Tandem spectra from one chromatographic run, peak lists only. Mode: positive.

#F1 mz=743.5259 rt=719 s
- abundant [> 20 %]: 117.095 / 389.253 / 409.268 / 438.288 / 447.294 / 467.309 / 496.329 / 505.335 / 525.350 / 563.376 / 621.418 / 679.457 / 737.499 / 740.505

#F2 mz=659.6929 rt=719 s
- abundant [> 20 %]: 656.187 / 656.441 / 659.692
- less abundant [5–20 %]: 117.094 / 409.267 / 511.337 / 533.346 / 555.362 / 656.690 / 656.944
- low abundance [≤ 5 %]: 177.117 / 447.296 / 504.328 / 655.933

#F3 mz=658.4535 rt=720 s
- abundant [> 20 %]: 655.940 / 656.186 / 656.440 / 656.689
- less abundant [5–20 %]: 99.084 / 175.135 / 467.310 / 475.308 / 504.329 / 511.333 / 526.346 / 655.432 / 656.373 / 656.936

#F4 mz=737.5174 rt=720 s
- abundant [> 20 %]: 117.095 / 175.136 / 380.248 / 389.251 / 409.268 / 438.287 / 447.293 / 467.310 / 496.331 / 505.335 / 525.351 / 563.374 / 621.418 / 679.458

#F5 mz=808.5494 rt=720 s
- abundant [> 20 %]: 808.552
- less abundant [5–20 %]: 504.326 / 759.520 / 759.853 / 760.188
- low abundance [≤ 5 %]: 157.125 / 175.136 / 438.289 / 447.291 / 475.310 / 496.328 / 562.371 / 737.498 / 744.841

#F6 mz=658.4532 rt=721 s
- abundant [> 20 %]: 655.939 / 656.187 / 656.440 / 656.691 / 656.939
- less abundant [5–20 %]: 117.094 / 133.089 / 395.256 / 453.295 / 496.330 / 540.359 / 548.354 / 584.385 / 655.430

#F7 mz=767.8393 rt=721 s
- abundant [> 20 %]: 744.843 / 745.179 / 745.512 / 745.848
- less abundant [5–20 %]: 226.954 / 746.182 / 764.184 / 764.524 / 764.855 / 765.181 / 765.513
- low abundance [≤ 5 %]: 175.137 / 477.303 / 746.511

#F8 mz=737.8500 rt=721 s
- abundant [> 20 %]: 117.094 / 175.136 / 380.246 / 389.252 / 409.268 / 438.288 / 447.294 / 467.310 / 496.330 / 505.333 / 525.351 / 563.375 / 621.415 / 679.457

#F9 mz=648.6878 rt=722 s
- abundant [> 20 %]: 645.182 / 645.434 / 645.684 / 645.934 / 648.687
- less abundant [5–20 %]: 417.275 / 438.287 / 518.337 / 525.345 / 562.369 / 646.185 / 646.431 / 646.928
- low abundance [≤ 5 %]: 627.424

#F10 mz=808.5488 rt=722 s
- abundant [> 20 %]: 808.552
- less abundant [5–20 %]: 117.094
- low abundance [≤ 5 %]: 99.084 / 157.127 / 446.286 / 447.290 / 467.312 / 475.313 / 504.324 / 563.377 / 621.417 / 744.844 / 759.519 / 759.857

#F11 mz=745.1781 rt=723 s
- abundant [> 20 %]: 745.178
- less abundant [5–20 %]: 409.267 / 438.288 / 447.293 / 467.308 / 496.330 / 525.350 / 679.457 / 737.499
- low abundance [≤ 5 %]: 380.247 / 505.333 / 554.372 / 563.373 / 621.416

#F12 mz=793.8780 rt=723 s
- abundant [> 20 %]: 793.876
- less abundant [5–20 %]: 175.136 / 496.330 / 744.844 / 745.178 / 745.512
- low abundance [≤ 5 %]: 117.095 / 409.269 / 424.269 / 438.286 / 482.315 / 569.379 / 745.854 / 774.522

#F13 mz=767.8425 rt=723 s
- abundant [> 20 %]: 744.842 / 745.178 / 745.512 / 745.845
- less abundant [5–20 %]: 746.180 / 746.511 / 764.184 / 764.518 / 764.857 / 765.189 / 765.521
- low abundance [≤ 5 %]: 226.955 / 482.312 / 765.270

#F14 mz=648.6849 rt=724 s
- abundant [> 20 %]: 645.180 / 645.429 / 648.688
- less abundant [5–20 %]: 645.686 / 645.934 / 646.184 / 646.424 / 646.928
- low abundance [≤ 5 %]: 438.300 / 447.291 / 467.310 / 518.344 / 540.349 / 548.361

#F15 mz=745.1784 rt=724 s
- abundant [> 20 %]: 745.178
- less abundant [5–20 %]: 380.247 / 389.251 / 409.268 / 438.289 / 447.292 / 467.309 / 496.330 / 525.351 / 679.459 / 737.500
- low abundance [≤ 5 %]: 505.334 / 554.372 / 621.417

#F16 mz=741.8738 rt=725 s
- abundant [> 20 %]: 380.247 / 389.252 / 409.268 / 438.289 / 447.293 / 467.309 / 496.330 / 505.334 / 525.351 / 554.373 / 563.375 / 621.418 / 679.460 / 737.500

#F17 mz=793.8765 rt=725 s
- abundant [> 20 %]: 793.876
- less abundant [5–20 %]: 453.294 / 744.843 / 745.179 / 745.513
- low abundance [≤ 5 %]: 117.096 / 424.272 / 438.290 / 467.307 / 482.313 / 496.328 / 505.333 / 511.337 / 540.360

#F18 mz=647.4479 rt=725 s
- abundant [> 20 %]: 644.932 / 645.182 / 645.432 / 645.686
- less abundant [5–20 %]: 117.094 / 424.272 / 438.294 / 496.834 / 533.350 / 554.874 / 562.367 / 569.377 / 583.393 / 645.933

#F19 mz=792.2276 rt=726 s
- abundant [> 20 %]: 117.096 / 395.256 / 424.277 / 438.288 / 453.297 / 467.309 / 511.336 / 679.460 / 737.502 / 744.849 / 745.183 / 745.518 / 788.875 / 789.546

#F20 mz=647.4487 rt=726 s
- abundant [> 20 %]: 644.939 / 645.186 / 645.436 / 645.684
- less abundant [5–20 %]: 175.138 / 402.266 / 409.268 / 438.292 / 467.312 / 482.319 / 496.329 / 518.345 / 525.353 / 645.935

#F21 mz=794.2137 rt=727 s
- abundant [> 20 %]: 794.215
- less abundant [5–20 %]: 117.096 / 424.273 / 453.294 / 467.311 / 482.316 / 496.333 / 511.340 / 525.353 / 540.357 / 598.402 / 744.847 / 745.184 / 745.517

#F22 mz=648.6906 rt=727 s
- abundant [> 20 %]: 648.689
- less abundant [5–20 %]: 438.292 / 467.313 / 482.319 / 496.330 / 554.368 / 576.385 / 645.185 / 645.433 / 645.688 / 646.432
- low abundance [≤ 5 %]: 175.137 / 410.262 / 511.339

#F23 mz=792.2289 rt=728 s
- abundant [> 20 %]: 117.095 / 157.126 / 175.136 / 424.275 / 438.291 / 447.293 / 467.313 / 482.316 / 496.334 / 511.338 / 540.359 / 737.502 / 745.184 / 745.518

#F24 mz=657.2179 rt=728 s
- abundant [> 20 %]: 117.095 / 380.248 / 389.259 / 409.267 / 431.285 / 438.290 / 446.284 / 467.312 / 483.310 / 496.333 / 505.338 / 512.330 / 525.353 / 547.369

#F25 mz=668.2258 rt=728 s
- abundant [> 20 %]: 175.137 / 226.954 / 389.245 / 409.270 / 438.291 / 438.793 / 467.310 / 496.335 / 505.330 / 554.374 / 621.417 / 648.940 / 666.208 / 666.460

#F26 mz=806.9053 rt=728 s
- abundant [> 20 %]: 99.086 / 115.079 / 117.094 / 157.126 / 175.137 / 409.271 / 446.287 / 447.295 / 467.311 / 475.310 / 525.354 / 533.349 / 621.421 / 753.494

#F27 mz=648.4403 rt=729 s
- abundant [> 20 %]: 648.437
- less abundant [5–20 %]: 117.094 / 380.247 / 409.267 / 431.281 / 447.300 / 460.310 / 467.311 / 496.334 / 525.350 / 554.372 / 645.183 / 645.436 / 645.689

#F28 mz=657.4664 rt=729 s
- abundant [> 20 %]: 117.096 / 380.249 / 389.253 / 409.267 / 438.288 / 447.292 / 467.310 / 496.328 / 525.352 / 541.350 / 554.873 / 570.372 / 583.394 / 655.948

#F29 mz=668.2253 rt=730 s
- abundant [> 20 %]: 117.094 / 226.954 / 389.247 / 409.268 / 438.290 / 447.288 / 467.309 / 496.332 / 525.353 / 648.440 / 648.688 / 666.209 / 666.454 / 666.707

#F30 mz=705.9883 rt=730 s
- abundant [> 20 %]: 115.079 / 117.095 / 133.090 / 175.137 / 226.954 / 233.178 / 702.475 / 702.729 / 702.975 / 703.475 / 703.720 / 703.973 / 704.223 / 704.472

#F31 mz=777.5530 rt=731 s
- abundant [> 20 %]: 117.096 / 175.137 / 431.282 / 438.293 / 447.297 / 489.322 / 496.333 / 621.426 / 737.501 / 759.525 / 774.202 / 774.533 / 774.870 / 775.205

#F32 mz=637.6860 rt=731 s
- abundant [> 20 %]: 634.433 / 637.686
- less abundant [5–20 %]: 117.094 / 226.955 / 380.251 / 409.272 / 419.267 / 438.292 / 467.316 / 525.356 / 554.376 / 583.387 / 634.180 / 634.681

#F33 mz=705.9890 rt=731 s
- abundant [> 20 %]: 117.095 / 175.138 / 461.301 / 475.311 / 497.325 / 525.350 / 621.428 / 702.740 / 702.983 / 703.475 / 703.724 / 703.975 / 704.225 / 704.477

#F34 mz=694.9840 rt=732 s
- abundant [> 20 %]: 175.135 / 691.472 / 691.732 / 691.973 / 692.472 / 692.717 / 692.970 / 693.217
- less abundant [5–20 %]: 117.095 / 438.293 / 681.446 / 681.706 / 692.230 / 693.471

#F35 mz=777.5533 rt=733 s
- abundant [> 20 %]: 117.096 / 175.136 / 402.262 / 431.283 / 433.279 / 438.292 / 460.306 / 467.313 / 489.325 / 525.352 / 759.526 / 774.197 / 774.534 / 774.872

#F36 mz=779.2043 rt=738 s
- abundant [> 20 %]: 779.206
- less abundant [5–20 %]: 108.090 / 117.093 / 175.137 / 431.279 / 518.349 / 549.360 / 759.527 / 759.866
- low abundance [≤ 5 %]: 438.293 / 447.295 / 467.313 / 487.329 / 525.355

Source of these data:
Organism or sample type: Mus musculus
MS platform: impact
This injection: time: day 17 post-infection; health: Chagas disease (infected); infection phase: post; extract: 50% methanol; method: LC-MS C18 positive ESI, maXis Impact; material: feces; treatment: Trypanosoma cruzi infection (CL+Luc); latitude and longitude as deposited: 32.84 N, 117.26 W
Keywords: Chagas, fecal, Trypanosoma cruzi
MassIVE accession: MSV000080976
